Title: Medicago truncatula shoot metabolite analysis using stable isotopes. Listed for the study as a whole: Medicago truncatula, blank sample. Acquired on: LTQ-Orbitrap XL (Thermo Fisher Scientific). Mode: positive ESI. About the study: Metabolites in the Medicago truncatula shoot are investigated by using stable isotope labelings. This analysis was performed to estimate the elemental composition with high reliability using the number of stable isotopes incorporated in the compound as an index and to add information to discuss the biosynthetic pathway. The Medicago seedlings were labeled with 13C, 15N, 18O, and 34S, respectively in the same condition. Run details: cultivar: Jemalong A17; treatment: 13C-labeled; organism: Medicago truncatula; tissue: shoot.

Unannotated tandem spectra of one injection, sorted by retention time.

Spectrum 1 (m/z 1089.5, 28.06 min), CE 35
strong (>30%): 999.9 1046.6 1045.8 543.9 1028.6 1072.7 913.3 543.2 951.6
medium (5-30%): 711.0

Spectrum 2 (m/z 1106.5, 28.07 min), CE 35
strong (>30%): 457.3 649.0 824.9
medium (5-30%): 503.3 678.8 603.1 780.9 956.8 567.3 615.2

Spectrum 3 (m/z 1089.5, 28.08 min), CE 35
strong (>30%): 951.5 709.5 720.4 1044.6 920.4 1071.5 1003.8 949.5 627.2 903.7

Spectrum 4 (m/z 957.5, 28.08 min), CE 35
strong (>30%): 912.5 823.3 910.9 825.3
medium (5-30%): 939.5 760.3 703.4 736.8 926.9 656.3

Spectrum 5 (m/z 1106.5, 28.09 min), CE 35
strong (>30%): 692.6 693.8 778.2 1078.8 844.4 995.0 687.7 900.1 729.6 949.5

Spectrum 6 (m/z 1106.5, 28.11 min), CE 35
strong (>30%): 457.2 649.1 824.8 503.2
medium (5-30%): 679.0 780.9 603.2 956.9 567.1 615.2

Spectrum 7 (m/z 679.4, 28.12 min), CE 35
strong (>30%): 661.3 646.3 647.4 634.5 457.2
medium (5-30%): 660.6 461.4 645.3 503.3 462.4

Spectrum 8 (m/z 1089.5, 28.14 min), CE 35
strong (>30%): 1071.4 1044.7 903.5 1021.2 967.8 822.3 818.5 528.4 782.5
medium (5-30%): 655.0

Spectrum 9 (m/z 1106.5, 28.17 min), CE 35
strong (>30%): 1061.8 1060.6 906.2 1062.5 387.4 691.8 697.5 940.4 1002.0 695.6

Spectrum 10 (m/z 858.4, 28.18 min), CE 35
strong (>30%): 457.3
medium (5-30%): 615.1 840.4 503.1 439.8 485.2 618.8 682.0 793.5 484.6

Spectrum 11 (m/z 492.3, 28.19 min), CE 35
strong (>30%): 476.0 477.0
medium (5-30%): 386.2 475.2 387.0 457.9 385.5 458.9
weak (<5%): 437.0 221.1

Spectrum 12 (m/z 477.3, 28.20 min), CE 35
strong (>30%): 459.2 403.2 458.4 387.0
medium (5-30%): 432.4 385.0 402.5 369.1 221.1 441.3

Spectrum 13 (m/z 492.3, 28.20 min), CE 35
strong (>30%): 475.9
medium (5-30%): 457.8 386.1 474.8 448.4 385.4 171.1 447.4 289.1 368.2

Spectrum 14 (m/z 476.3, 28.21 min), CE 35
strong (>30%): 431.2 458.3
medium (5-30%): 466.8 432.5 457.5 444.6 459.3 353.1 395.1 413.2

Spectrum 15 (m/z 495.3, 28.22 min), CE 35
strong (>30%): 477.9 291.1 477.0 450.3 437.2
medium (5-30%): 407.2 388.0 449.4 290.2 459.9

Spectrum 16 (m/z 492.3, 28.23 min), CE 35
strong (>30%): 476.0 476.9
medium (5-30%): 385.9 386.9 475.2 458.1 459.1
weak (<5%): 457.2 385.2 291.3

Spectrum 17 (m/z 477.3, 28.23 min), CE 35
strong (>30%): 459.3 458.6 402.9 432.3 431.4
medium (5-30%): 388.7 369.2 387.2 386.4 385.1

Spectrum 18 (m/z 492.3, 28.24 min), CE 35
strong (>30%): 475.8
medium (5-30%): 448.3 386.0 457.8 449.3 171.2 385.4 474.8 447.3 289.2

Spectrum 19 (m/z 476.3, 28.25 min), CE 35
strong (>30%): 458.3 431.2 459.2 388.3
medium (5-30%): 413.1 356.3 440.2 220.5 461.0 395.0

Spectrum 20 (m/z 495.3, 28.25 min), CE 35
strong (>30%): 291.0 477.9
medium (5-30%): 407.2 450.4 476.8 437.2 388.1 387.4 449.5 392.7

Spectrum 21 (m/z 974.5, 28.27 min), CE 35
strong (>30%): 457.2 649.0 503.2
medium (5-30%): 603.0 824.9 439.3 615.3 567.3 678.9 631.3

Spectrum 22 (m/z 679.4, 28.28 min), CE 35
strong (>30%): 503.1 661.3 457.1 646.3 660.7 647.3 633.5 645.3
medium (5-30%): 485.2 615.2

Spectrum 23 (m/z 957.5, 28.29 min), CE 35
strong (>30%): 912.6 939.5 618.4 730.7 655.8 693.6 819.7 938.4 924.0 610.8

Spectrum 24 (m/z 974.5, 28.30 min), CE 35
strong (>30%): 457.3 649.0 503.1
medium (5-30%): 603.1 439.3 615.3 567.3 824.7 679.1 456.7

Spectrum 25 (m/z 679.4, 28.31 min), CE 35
strong (>30%): 661.3 457.3 503.1 646.4 633.3 645.4 615.1 647.3 439.3
medium (5-30%): 660.4

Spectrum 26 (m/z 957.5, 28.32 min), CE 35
strong (>30%): 938.8 825.1 532.6 811.6 541.6 538.5
medium (5-30%): 764.3 444.7 939.9 789.4

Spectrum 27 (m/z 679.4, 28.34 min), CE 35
strong (>30%): 503.0 661.2 457.2 646.4 633.2 615.4
medium (5-30%): 485.1 647.3 645.3 439.3

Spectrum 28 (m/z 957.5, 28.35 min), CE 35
strong (>30%): 939.9 924.5 439.3 781.1 698.5 800.4 536.3 938.4 879.7 894.7

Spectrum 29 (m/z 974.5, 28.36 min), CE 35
strong (>30%): 457.2 649.0 603.0
medium (5-30%): 503.2 824.8 631.4 567.2 615.3 438.9 439.6

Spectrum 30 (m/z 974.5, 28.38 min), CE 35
strong (>30%): 457.4 649.1 615.1 503.2
medium (5-30%): 439.2 679.0 603.0 456.8 567.2 661.1

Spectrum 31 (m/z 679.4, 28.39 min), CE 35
strong (>30%): 646.4 661.2 503.1 457.3 647.3 645.4 615.2 633.1
medium (5-30%): 439.2 485.0

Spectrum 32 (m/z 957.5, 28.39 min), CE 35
strong (>30%): 869.4 761.6 912.7 646.5 925.3 627.6 443.9 527.3 885.8 641.9

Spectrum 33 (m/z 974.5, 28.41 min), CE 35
strong (>30%): 457.3 649.1 503.1
medium (5-30%): 603.0 567.1 439.3 679.0 825.0 615.1 631.4

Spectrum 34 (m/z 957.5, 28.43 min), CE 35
strong (>30%): 939.3 781.5 796.8 734.5 924.7 586.5
medium (5-30%): 444.4 909.4 618.2 599.9

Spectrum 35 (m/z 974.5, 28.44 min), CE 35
strong (>30%): 457.2 649.1
medium (5-30%): 827.2 503.1 603.0 648.5 567.3 615.3 439.4 679.1

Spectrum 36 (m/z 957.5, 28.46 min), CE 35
strong (>30%): 913.0 484.8 939.6 913.6 925.6 502.1 344.4 701.7 790.9 679.5

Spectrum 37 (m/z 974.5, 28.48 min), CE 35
strong (>30%): 827.1 457.2 649.1 471.2 647.0 629.2 503.1
medium (5-30%): 453.4 828.3 603.2

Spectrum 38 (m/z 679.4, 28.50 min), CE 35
strong (>30%): 646.3 661.3 647.4 645.3 660.5
medium (5-30%): 503.1 615.3 457.2 633.7 601.3

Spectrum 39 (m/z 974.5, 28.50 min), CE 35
strong (>30%): 823.6 694.5 457.2 688.3 690.5 693.6 458.1 691.5 613.1 930.1

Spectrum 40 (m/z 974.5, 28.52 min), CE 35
strong (>30%): 457.2 827.2 649.2 646.9 471.3 453.4 629.3 828.2 503.2
medium (5-30%): 603.2

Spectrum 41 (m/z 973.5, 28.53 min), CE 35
strong (>30%): 689.6 927.7 693.4 471.2 881.7 928.8 955.6 929.7 453.3 629.5

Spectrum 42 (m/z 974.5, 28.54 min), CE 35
strong (>30%): 823.7 957.6
medium (5-30%): 457.3 694.8 458.3 604.2 951.5 693.8 853.1 943.2

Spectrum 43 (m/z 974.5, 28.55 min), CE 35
strong (>30%): 457.3 827.1 649.1 471.3 647.0
medium (5-30%): 453.3 503.0 629.2 602.9 828.1

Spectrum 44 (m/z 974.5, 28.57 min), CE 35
strong (>30%): 823.5 957.6 458.0
medium (5-30%): 930.7 822.8 922.1 513.5 886.8 613.9 824.8

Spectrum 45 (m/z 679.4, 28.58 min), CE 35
strong (>30%): 647.3 661.3 646.3 660.7
medium (5-30%): 645.3 553.3 526.6 556.3 643.2 603.7

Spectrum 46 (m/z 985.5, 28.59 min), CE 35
strong (>30%): 791.0 967.3 966.3 773.2 809.2 949.3
medium (5-30%): 457.2 679.0 762.9 745.0

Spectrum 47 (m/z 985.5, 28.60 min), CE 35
strong (>30%): 923.5 941.6 680.6 924.6
medium (5-30%): 953.6 679.6 678.6 673.6 899.3 806.9

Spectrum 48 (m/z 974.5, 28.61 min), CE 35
strong (>30%): 929.5 457.3 794.6 788.7 807.4 928.6 825.6 872.7 692.6
medium (5-30%): 530.6

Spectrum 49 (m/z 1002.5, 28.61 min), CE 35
strong (>30%): 825.6 957.3 826.6 547.7 984.4 939.4 958.2 835.8 956.1 548.5

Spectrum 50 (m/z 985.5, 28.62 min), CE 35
strong (>30%): 925.5 924.4 680.6 969.5 674.9 572.2 679.5
medium (5-30%): 674.2 677.3 968.5

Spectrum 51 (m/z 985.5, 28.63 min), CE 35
strong (>30%): 791.2 966.7 809.2 773.1 921.4 679.5 678.7 922.5 923.6 949.1

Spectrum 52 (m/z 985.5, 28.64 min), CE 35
strong (>30%): 923.5 924.6 679.6
medium (5-30%): 678.5 680.7 674.6 968.5 967.5 675.5 673.7

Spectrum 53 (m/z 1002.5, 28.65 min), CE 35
strong (>30%): 939.7 940.6 691.5 689.6 984.1 825.6 939.0 984.9 696.6 826.5

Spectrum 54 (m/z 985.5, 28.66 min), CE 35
strong (>30%): 924.6 925.7 969.4
medium (5-30%): 679.4 678.5 673.3 942.5 680.6 675.7 674.5

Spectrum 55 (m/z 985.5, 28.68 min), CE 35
strong (>30%): 923.6 679.5 678.6 922.5 673.5
medium (5-30%): 674.6 952.9 967.6 677.8 941.4

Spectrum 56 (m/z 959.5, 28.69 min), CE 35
strong (>30%): 915.6 942.1 942.7 814.3
medium (5-30%): 634.0 662.3 927.5 633.3 616.2 916.5

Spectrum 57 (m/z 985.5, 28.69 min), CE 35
strong (>30%): 923.5 679.5 924.6 680.6 677.6 967.9
medium (5-30%): 678.6 674.5 808.6 953.6

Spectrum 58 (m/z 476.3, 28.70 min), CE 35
strong (>30%): 458.1 440.1
medium (5-30%): 459.2 419.7 431.4 402.0 356.1 386.0 412.8 430.7

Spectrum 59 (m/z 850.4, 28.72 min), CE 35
strong (>30%): 476.3 477.3 458.0 495.1 833.9 361.9 363.0 327.1 493.3 352.2

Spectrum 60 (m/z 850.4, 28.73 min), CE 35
strong (>30%): 475.2 493.1 476.3 457.1 806.6 832.5 805.5 458.2 362.1 474.5

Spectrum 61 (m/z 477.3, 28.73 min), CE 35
strong (>30%): 459.3 458.6 432.2
medium (5-30%): 357.3 431.4 441.4 387.1 414.3 433.4 467.8

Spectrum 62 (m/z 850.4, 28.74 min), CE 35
strong (>30%): 475.1 474.2 492.3 805.4 457.2 362.1 832.0 521.5 493.1
medium (5-30%): 309.1

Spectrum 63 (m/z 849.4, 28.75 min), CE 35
strong (>30%): 476.1 494.1 475.2 493.2 474.2 457.1 326.2 492.2 458.2 832.0

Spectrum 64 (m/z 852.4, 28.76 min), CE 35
strong (>30%): 494.1 476.1 477.1 495.1 327.1 310.1 834.3 311.2 807.5 440.1

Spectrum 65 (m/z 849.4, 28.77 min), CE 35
strong (>30%): 475.3 474.2 493.1 344.3 457.4 361.3 523.5 806.3 310.2
medium (5-30%): 832.4

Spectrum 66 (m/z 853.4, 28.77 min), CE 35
strong (>30%): 477.0 495.3 478.2 531.4 808.5 807.4 532.2 459.3 584.1 460.1

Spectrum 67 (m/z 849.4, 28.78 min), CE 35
strong (>30%): 803.8 474.2 472.9 804.6 491.2 831.6 830.5 456.2
medium (5-30%): 492.2 522.9

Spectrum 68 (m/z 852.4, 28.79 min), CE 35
strong (>30%): 476.1 493.3 475.1 494.2 477.1 805.2 344.1 492.2 363.1 495.1

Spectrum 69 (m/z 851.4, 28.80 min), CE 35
strong (>30%): 805.5 833.1 494.1 476.2 806.4 475.1 326.0 493.0 362.3 458.1

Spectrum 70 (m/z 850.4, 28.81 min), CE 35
strong (>30%): 475.1 457.2 805.7 804.3 492.1 474.4
medium (5-30%): 832.4 493.1 520.6 581.2

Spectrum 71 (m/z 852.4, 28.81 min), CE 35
strong (>30%): 807.9 496.0 531.6 575.7 776.9 835.7 293.1 809.6 834.6 791.2

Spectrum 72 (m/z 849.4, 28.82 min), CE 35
strong (>30%): 804.8 474.2 520.8 831.5 523.7 760.4
medium (5-30%): 519.9 789.2 830.5 473.5

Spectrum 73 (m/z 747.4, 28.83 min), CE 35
strong (>30%): 701.2 439.4 393.3 421.4 467.3 729.3 655.4
medium (5-30%): 375.4 395.4 683.2

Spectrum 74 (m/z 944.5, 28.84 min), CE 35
strong (>30%): 747.2 457.2 899.6
medium (5-30%): 503.2 439.0 701.1 729.2 718.7 898.8 705.1

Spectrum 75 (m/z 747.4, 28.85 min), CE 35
strong (>30%): 701.2 439.3 702.2 393.3 421.3 655.2 729.3 440.3
medium (5-30%): 422.4 656.3

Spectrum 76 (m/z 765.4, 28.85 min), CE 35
strong (>30%): 747.1 720.6 755.4 631.7
medium (5-30%): 675.4 721.4 697.3 509.2 636.6 719.8

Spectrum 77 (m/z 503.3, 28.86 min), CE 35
strong (>30%): 457.3 485.3 412.1 468.1 309.8 429.9
medium (5-30%): 484.6 310.4 441.2 327.8

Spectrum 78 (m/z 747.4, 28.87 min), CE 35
strong (>30%): 701.3 439.3 421.3 393.3 729.3 655.3 467.3
medium (5-30%): 683.2 395.4 728.5

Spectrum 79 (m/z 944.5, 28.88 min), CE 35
strong (>30%): 747.2 925.7 439.3 457.3
medium (5-30%): 899.6 701.3 737.5 898.8 485.3 729.1

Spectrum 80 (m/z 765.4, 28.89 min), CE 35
strong (>30%): 747.6 720.4 746.7
medium (5-30%): 598.6 588.2 737.7 732.8 708.9 600.6 563.1

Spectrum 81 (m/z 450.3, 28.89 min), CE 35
strong (>30%): 359.1 257.1 377.0 432.5 284.1 324.9 362.1 358.3
medium (5-30%): 255.1 392.3

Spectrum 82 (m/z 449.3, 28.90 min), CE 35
strong (>30%): 357.9 376.0 256.1 254.1 324.0
medium (5-30%): 283.2 255.4 361.2 431.9 282.3

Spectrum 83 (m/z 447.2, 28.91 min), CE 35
strong (>30%): 358.0 357.0 255.3 254.3 256.1 376.0 375.0 282.1 283.0 322.9

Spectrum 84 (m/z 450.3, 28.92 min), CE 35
strong (>30%): 358.9 257.1 376.9 325.0 284.1 255.1
medium (5-30%): 362.2 432.3 358.2 392.3

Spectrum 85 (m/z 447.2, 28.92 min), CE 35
strong (>30%): 356.9 255.1 375.1 282.1
medium (5-30%): 322.9 430.7 253.1 281.3 237.1 206.2

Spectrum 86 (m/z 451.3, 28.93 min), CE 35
strong (>30%): 360.0 393.3 258.0 378.0 363.3 359.2 256.1 326.1 320.2 285.1

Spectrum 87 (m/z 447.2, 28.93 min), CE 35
strong (>30%): 356.0 254.1 281.0 374.1 322.0
medium (5-30%): 252.1 355.1 280.1 359.1 253.3

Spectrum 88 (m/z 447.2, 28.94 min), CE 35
strong (>30%): 358.0 357.0 255.1 256.0 375.0 282.1 376.0 283.0 254.1 324.0

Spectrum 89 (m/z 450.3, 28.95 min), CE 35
strong (>30%): 257.1 359.1 376.9 358.4 255.1 284.2 325.2 283.4
medium (5-30%): 392.3 432.9

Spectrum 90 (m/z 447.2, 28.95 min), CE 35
strong (>30%): 357.0 254.8 375.0 253.1 282.1 322.9
medium (5-30%): 430.6 281.4 360.1 339.2

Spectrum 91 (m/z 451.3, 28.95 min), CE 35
strong (>30%): 360.1 393.3 378.1 258.1 363.2 320.1 285.0 359.2 256.1
medium (5-30%): 257.2

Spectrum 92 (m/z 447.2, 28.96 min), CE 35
strong (>30%): 356.1 254.0 373.8 281.1 355.3 252.1 322.0
medium (5-30%): 359.0 280.2 253.3

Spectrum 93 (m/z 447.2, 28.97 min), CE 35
strong (>30%): 357.2 358.1 255.2 256.1 375.1 282.2 254.1 376.0 283.1 356.4

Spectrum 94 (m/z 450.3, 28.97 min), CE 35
strong (>30%): 359.0 257.1 377.1 284.0 362.2
medium (5-30%): 325.1 255.1 392.3 358.2 256.2

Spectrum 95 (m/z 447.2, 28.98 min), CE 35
strong (>30%): 357.0 255.0 374.9 253.1 282.1 356.3
medium (5-30%): 323.2 281.2 360.2 305.1

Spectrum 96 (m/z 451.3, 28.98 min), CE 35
strong (>30%): 360.1 393.3 258.2 378.0 363.2 320.0 325.9 256.2 285.1
medium (5-30%): 359.2

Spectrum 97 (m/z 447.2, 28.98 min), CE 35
strong (>30%): 355.9 254.2 374.0 281.0 322.0 253.5
medium (5-30%): 252.1 355.1 359.2 236.0

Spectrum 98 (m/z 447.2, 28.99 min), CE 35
strong (>30%): 357.2 358.1 255.1 256.0 375.0 282.1 376.0 283.0
medium (5-30%): 323.1 254.1

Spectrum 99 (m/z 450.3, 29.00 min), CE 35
strong (>30%): 358.9 257.1 377.0 284.0
medium (5-30%): 255.1 324.9 392.3 362.1 432.7 302.2

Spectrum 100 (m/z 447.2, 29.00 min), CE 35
strong (>30%): 357.1 255.0 375.1 282.0 253.0
medium (5-30%): 323.2 360.2 237.2 281.1 206.1
